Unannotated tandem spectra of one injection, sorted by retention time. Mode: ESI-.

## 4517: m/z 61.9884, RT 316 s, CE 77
{"mz_array": [45.9935,61.9885],
 "intensity_array": [7,100]}

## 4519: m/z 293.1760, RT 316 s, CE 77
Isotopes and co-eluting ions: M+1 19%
{"mz_array": [71.0139,177.0929,192.1164,193.1599,220.1471,221.1550,221.1825,236.1059,293.1758],
 "intensity_array": [7,3,5,5,52,100,5,66,3]}

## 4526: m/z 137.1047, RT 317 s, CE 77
{"mz_array": [88.0803,90.0957,137.1047],
 "intensity_array": [1,1,100]}

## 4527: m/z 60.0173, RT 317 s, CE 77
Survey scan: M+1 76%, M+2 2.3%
{"mz_array": [60.0173],
 "intensity_array": [100]}

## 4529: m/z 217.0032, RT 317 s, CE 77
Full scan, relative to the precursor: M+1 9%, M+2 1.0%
{"mz_array": [59.0139,174.9927,217.0041],
 "intensity_array": [100,28,7]}

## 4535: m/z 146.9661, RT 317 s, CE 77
{"mz_array": [45.9936,61.9885],
 "intensity_array": [3,100]}

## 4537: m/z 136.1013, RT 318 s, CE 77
{"mz_array": [40.2725,59.6611,136.1011],
 "intensity_array": [3,3,100]}

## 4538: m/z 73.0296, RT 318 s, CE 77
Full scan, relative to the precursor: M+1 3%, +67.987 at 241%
{"mz_array": [68.5590,73.0296],
 "intensity_array": [4,100]}

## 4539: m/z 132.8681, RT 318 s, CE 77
{"mz_array": [50.2490,65.8509,115.5185,132.8681],
 "intensity_array": [2,3,3,100]}

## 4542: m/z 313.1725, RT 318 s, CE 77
{"mz_array": [118.8828,120.8620,137.1046,260.2959,305.8873],
 "intensity_array": [12,11,100,15,12]}

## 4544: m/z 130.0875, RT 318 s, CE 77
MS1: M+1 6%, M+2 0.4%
{"mz_array": [84.0819,130.0876],
 "intensity_array": [1,100]}

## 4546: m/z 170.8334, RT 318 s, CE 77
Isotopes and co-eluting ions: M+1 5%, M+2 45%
{"mz_array": [100.9888,130.1522,154.0687,161.1557,170.8335],
 "intensity_array": [9,8,10,9,100]}

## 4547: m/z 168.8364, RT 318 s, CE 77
{"mz_array": [72.0093,95.5825,99.2415,138.3630,168.8367],
 "intensity_array": [12,11,14,12,100]}

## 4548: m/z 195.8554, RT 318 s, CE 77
{"mz_array": [54.0788,61.9885,116.9901,170.8950,192.1494],
 "intensity_array": [4,100,4,4,4]}

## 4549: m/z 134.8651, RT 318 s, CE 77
{"mz_array": [75.0858,81.0391,134.8656],
 "intensity_array": [2,2,100]}

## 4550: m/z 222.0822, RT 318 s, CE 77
{"mz_array": [50.5658,61.9884,62.1499,69.5529,94.5017,123.9019],
 "intensity_array": [8,100,7,7,7,55]}

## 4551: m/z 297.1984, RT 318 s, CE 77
{"mz_array": [66.4790,69.6504,91.6793,123.5870,130.2130,137.1048],
 "intensity_array": [7,7,7,8,8,100]}

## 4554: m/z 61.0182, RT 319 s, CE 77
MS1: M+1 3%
{"mz_array": [61.0182],
 "intensity_array": [100]}

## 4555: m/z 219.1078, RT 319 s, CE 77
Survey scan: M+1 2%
{"mz_array": [59.0141,137.1047],
 "intensity_array": [6,100]}

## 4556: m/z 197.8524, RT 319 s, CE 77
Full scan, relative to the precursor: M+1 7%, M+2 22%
{"mz_array": [59.7376,61.9885,64.1141,69.9598,103.5418,112.3113,129.2925,154.6161,154.6785,160.8177],
 "intensity_array": [3,100,3,3,3,4,4,4,3,3]}

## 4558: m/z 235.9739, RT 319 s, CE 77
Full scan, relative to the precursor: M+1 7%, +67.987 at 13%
{"mz_array": [59.0140,61.9096,192.1152],
 "intensity_array": [100,10,10]}

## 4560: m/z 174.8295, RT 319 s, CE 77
{"mz_array": [144.8750,156.9456,162.1226,174.8288],
 "intensity_array": [24,23,25,100]}

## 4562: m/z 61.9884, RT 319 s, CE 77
{"mz_array": [45.9935,61.9885],
 "intensity_array": [6,100]}

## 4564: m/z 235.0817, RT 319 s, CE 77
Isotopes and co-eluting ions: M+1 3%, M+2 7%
{"mz_array": [59.0139,137.1048,139.0887,188.7733],
 "intensity_array": [69,100,11,11]}

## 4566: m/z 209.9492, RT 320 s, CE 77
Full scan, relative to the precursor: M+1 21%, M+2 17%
{"mz_array": [49.5397,61.9884],
 "intensity_array": [11,100]}

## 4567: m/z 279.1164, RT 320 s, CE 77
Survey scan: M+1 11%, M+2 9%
{"mz_array": [106.1315,137.1048,279.1161],
 "intensity_array": [18,100,25]}

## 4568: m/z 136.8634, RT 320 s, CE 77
{"mz_array": [88.0801,90.0958,136.8631],
 "intensity_array": [24,36,100]}

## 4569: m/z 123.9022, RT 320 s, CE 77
{"mz_array": [43.3990,53.4400,70.3224,93.4301,95.7155,123.9022],
 "intensity_array": [7,7,8,8,9,100]}

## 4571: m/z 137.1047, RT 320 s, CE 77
{"mz_array": [88.0801,90.0957,137.1047],
 "intensity_array": [1,1,100]}

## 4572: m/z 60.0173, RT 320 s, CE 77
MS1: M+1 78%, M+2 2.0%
{"mz_array": [60.0173],
 "intensity_array": [100]}

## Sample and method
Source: Escherichia coli
Mass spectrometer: Thermo Orbitrap Exploris 240
Sample: strain: clinical isolate; treatment: untreated growth control; time: 2 h; material: bacterial cell pellet; sample source: E coli bacteria medium supernatant; timepoint: 2h
Title: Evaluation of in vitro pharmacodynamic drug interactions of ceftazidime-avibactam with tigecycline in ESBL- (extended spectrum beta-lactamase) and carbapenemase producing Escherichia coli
